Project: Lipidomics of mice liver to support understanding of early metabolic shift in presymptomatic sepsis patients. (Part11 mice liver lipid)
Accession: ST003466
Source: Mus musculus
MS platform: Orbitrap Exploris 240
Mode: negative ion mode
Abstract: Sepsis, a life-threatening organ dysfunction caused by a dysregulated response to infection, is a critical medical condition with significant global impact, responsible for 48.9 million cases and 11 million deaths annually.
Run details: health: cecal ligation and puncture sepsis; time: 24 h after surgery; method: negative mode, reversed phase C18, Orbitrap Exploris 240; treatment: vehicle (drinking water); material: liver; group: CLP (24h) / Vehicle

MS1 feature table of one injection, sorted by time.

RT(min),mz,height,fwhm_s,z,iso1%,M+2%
6.80,984.540,2.5e5,10,-,-,-
6.80,965.543,2.3e5,10,-,-,-
6.80,897.153,2.0e5,7,1,47,-
6.80,465.247,1.6e5,23,-,-,-
6.80,377.273,1.5e5,23,-,-,-
6.80,565.281,1.5e5,19,-,-,-
6.80,1000.489,1.3e5,11,-,-,-
6.80,729.507,9.5e4,12,-,-,-
6.80,1067.484,6.8e4,5,-,-,-
6.81,1110.476,3.0e5,12,1,53,-
6.81,803.105,2.8e5,8,1,79,67
6.81,1038.480,1.7e5,14,1,69,-
6.81,976.505,1.5e5,14,1,61,-
6.81,1080.524,1.3e5,13,-,-,-
6.81,318.023,9.0e4,22,-,-,-
6.81,445.238,8.3e4,9,-,-,-
6.81,344.135,7.2e4,13,-,-,-
6.81,741.516,6.4e4,5,-,-,-
6.81,227.492,6.3e4,12,-,-,-
6.82,970.493,2.6e5,12,1,59,45
6.82,1002.507,2.1e5,12,1,59,-
6.82,988.542,1.6e5,12,-,-,-
6.82,1064.479,1.5e5,12,1,84,73
6.82,1132.469,1.1e5,16,-,-,-
6.82,1054.458,9.6e4,24,1,76,-
6.82,791.536,8.1e4,5,-,-,-
6.82,1096.504,7.6e4,5,-,-,-
6.82,1100.515,7.3e4,6,-,-,-
6.82,212.637,6.5e4,4,-,-,-
6.82,801.127,6.4e4,3,-,-,-
6.83,1055.533,2.2e5,12,-,-,-
6.83,1070.496,8.7e4,16,-,-,-
6.84,1116.493,3.2e5,14,1,59,28
6.84,1054.523,2.0e5,13,-,-,-
6.84,1050.510,1.7e5,12,1,35,36
6.84,998.493,1.7e5,12,-,-,-
6.84,992.488,1.4e5,7,1,60,32
6.84,1033.531,9.9e4,13,-,-,-
6.84,222.028,9.9e4,28,-,-,-
6.84,770.512,8.8e4,7,-,-,-
6.84,1128.455,6.6e4,4,-,-,-
6.85,814.560,3.7e5,14,-,-,-
6.85,271.007,2.1e5,26,-,-,-
6.85,1178.463,1.8e5,7,1,66,-
6.85,750.529,1.6e5,8,1,40,-
6.85,1184.482,1.1e5,14,1,63,-
6.85,1246.450,9.1e4,17,-,-,-
6.85,212.946,8.6e4,17,-,-,-
6.85,1133.477,8.6e4,9,-,-,-
6.87,1106.468,8.1e4,16,-,-,-
6.87,467.190,8.1e4,14,-,-,-
6.87,1112.482,8.0e4,14,1,53,-
6.87,348.984,7.7e4,17,-,-,-
6.88,252.997,2.8e5,22,-,-,-
6.88,1007.148,1.3e5,6,1,69,86
6.88,948.179,6.7e4,7,1,69,-
6.88,1200.455,6.4e4,5,1,55,-
6.89,204.974,2.5e5,24,-,-,-
6.89,203.978,6.8e4,23,-,-,-
6.90,229.874,1.0e5,24,-,-,-
6.90,211.948,9.9e4,17,-,-,-
6.91,347.020,7.6e4,20,-,-,-
6.92,248.960,1.0e5,21,-,-,-
6.92,313.054,9.8e4,24,-,-,-
6.93,306.937,1.6e5,23,-,-,-
6.95,502.137,1.3e5,20,-,-,-
6.95,709.482,1.2e5,16,-,-,-
6.95,239.949,1.1e5,20,-,-,-
6.95,217.866,1.1e5,19,-,-,-
6.95,225.897,8.7e4,16,-,-,-
6.96,254.957,1.8e5,22,-,-,-
6.96,960.536,1.2e5,10,-,-,-
6.96,894.569,8.8e4,7,-,-,-
6.96,1137.494,7.6e4,11,1,63,-
6.96,258.952,7.1e4,17,-,-,-
6.97,1074.521,3.8e5,10,1,69,24
6.97,928.538,2.5e5,9,1,50,18
6.97,919.486,1.7e5,8,-,-,-
6.97,1204.479,1.2e5,10,1,58,30
6.97,257.955,8.8e4,22,-,-,-
6.97,1024.509,7.4e4,11,1,54,43
6.97,1038.550,6.9e4,10,-,-,-
6.97,892.486,6.9e4,8,1,68,46
6.99,866.547,4.1e5,9,-,-,-
6.99,990.555,1.2e5,10,1,67,41
6.99,987.474,1.1e5,9,-,-,-
6.99,504.135,1.1e5,19,-,-,-
6.99,788.522,9.7e4,9,1,52,-
6.99,1272.465,8.3e4,8,1,48,-
6.99,543.224,8.0e4,18,1,36,-
6.99,1018.497,7.8e4,11,1,72,-
6.99,1210.497,7.1e4,10,1,61,-
6.99,1090.493,6.3e4,9,1,93,108
7.00,228.960,2.4e5,26,-,-,-
7.00,893.564,1.5e5,10,-,-,-
7.00,961.545,1.2e5,9,1,53,-
7.00,950.495,8.8e4,7,-,-,-
7.00,932.496,7.6e4,9,1,64,-
7.00,1081.544,7.5e4,12,1,56,-
7.00,878.125,6.5e4,8,-,-,-
7.01,1012.550,3.6e5,10,1,52,20
7.01,762.507,3.3e5,8,1,50,-
7.01,924.499,1.9e5,9,1,62,27
7.01,1142.509,1.7e5,11,1,61,-
7.01,1010.553,6.8e4,11,-,-,-
7.01,1012.489,6.4e4,11,-,-,-
7.01,1080.472,6.3e4,9,1,76,-
7.02,918.481,3.2e5,7,-,-,-
7.02,215.868,1.4e5,20,-,-,-
7.02,1136.492,1.2e5,11,-,-,-
7.02,1028.523,9.9e4,11,1,69,-
7.02,950.502,9.3e4,9,1,55,-
7.03,712.492,1.8e5,7,-,-,-
7.03,986.470,1.7e5,11,-,-,-
7.03,492.109,9.2e4,20,1,27,-
7.04,219.845,3.8e5,20,-,-,-
7.04,221.842,2.6e5,21,-,-,-
7.04,261.892,1.3e5,20,-,-,-
7.04,229.921,1.1e5,14,-,-,-
7.04,263.889,9.5e4,18,-,-,-
7.04,750.506,9.2e4,10,1,55,-
7.04,308.908,8.9e4,21,-,-,-
7.06,494.106,7.7e4,20,-,-,-
7.06,713.496,6.9e4,8,-,-,-
7.08,274.960,8.4e4,22,-,-,-
7.08,226.966,6.6e4,17,-,-,-
7.09,700.492,8.3e4,8,-,-,-
7.11,434.872,1.2e5,20,-,-,-
7.11,294.885,1.1e5,13,-,-,-
7.11,502.859,1.1e5,14,-,-,-
7.11,321.904,8.7e4,20,-,-,-
7.12,440.889,2.2e5,11,-,-,-
7.12,207.837,1.7e5,11,-,-,-
7.12,205.840,1.5e5,12,-,-,-
7.12,257.819,1.1e5,18,-,-,-
7.12,638.834,7.0e4,9,-,-,-
7.12,209.834,6.4e4,18,-,-,-
7.13,242.943,3.6e5,21,-,-,-
7.13,372.901,1.7e5,20,-,-,-
7.13,310.931,1.7e5,20,-,-,-
7.13,508.876,1.3e5,11,-,-,-
7.13,255.822,1.2e5,13,-,-,-
7.13,576.863,7.0e4,10,-,-,-
7.13,888.060,6.4e4,4,1,64,54
7.14,898.087,2.5e5,5,1,53,48
7.14,288.936,2.3e5,22,1,19,-
7.14,896.089,2.1e5,5,1,81,-
7.14,906.118,1.8e5,6,1,56,76
7.14,378.918,1.4e5,19,-,-,-
7.14,701.297,1.3e5,7,1,57,31
7.15,790.538,1.5e5,7,1,50,-
7.15,844.531,1.4e5,7,1,49,-
7.15,570.846,1.0e5,11,-,-,-
7.15,248.900,1.0e5,20,-,-,-
7.15,906.502,8.2e4,8,-,-,-
7.15,937.175,6.5e4,5,1,92,83
7.16,859.198,1.3e5,5,1,59,54
7.17,1167.448,9.4e4,7,-,-,-
7.18,1021.523,3.4e5,6,1,60,27
7.18,1005.493,1.7e5,5,-,-,-
7.18,1151.478,1.4e5,5,1,77,47
7.18,512.166,1.1e5,4,-,-,-
7.18,1073.464,6.9e4,3,-,-,-
7.18,1235.436,6.6e4,3,-,-,-
7.18,916.146,6.5e4,3,-,-,-
7.20,1001.519,3.5e5,6,1,60,-
7.20,983.517,2.3e5,5,1,61,-
7.20,585.329,2.2e5,5,1,53,-
7.20,943.506,2.0e5,5,1,32,42
7.20,969.510,1.8e5,7,1,70,-
7.20,622.466,1.3e5,5,-,-,-
7.20,1089.512,1.2e5,3,1,48,-
7.20,1099.460,8.2e4,4,1,93,-
7.20,1027.477,7.2e4,3,-,-,-
7.20,299.919,7.0e4,3,-,-,-
7.20,1051.500,6.3e4,3,-,-,-
7.21,999.530,1.3e5,4,1,70,-
7.21,900.490,1.3e5,3,-,-,-
7.21,973.520,8.1e4,4,-,-,-
7.21,1087.480,7.9e4,2,-,-,-
7.21,544.450,7.5e4,3,-,-,-
7.21,571.468,7.2e4,4,-,-,-
7.21,555.482,6.4e4,4,-,-,-
7.22,914.455,9.1e4,5,-,-,-
7.22,985.470,9.1e4,7,-,-,-
7.22,810.529,7.1e4,5,-,-,-
7.22,950.427,6.4e4,4,-,-,-
7.23,343.994,2.0e5,12,-,-,-
7.23,818.158,1.7e5,5,1,69,-
7.23,339.200,1.6e5,20,-,-,-
7.23,1092.493,1.6e5,4,-,-,-
7.23,817.158,1.3e5,7,-,-,-
7.24,554.479,1.6e5,6,-,-,-
7.24,848.484,9.7e4,4,-,-,-
7.24,221.390,6.3e4,4,-,-,-
7.25,249.978,3.8e5,3,-,-,-
7.25,830.572,2.4e5,9,-,-,-
7.25,421.226,2.4e5,10,-,-,-
7.25,235.926,2.4e5,2,-,-,-
7.25,907.432,1.9e5,3,1,71,-
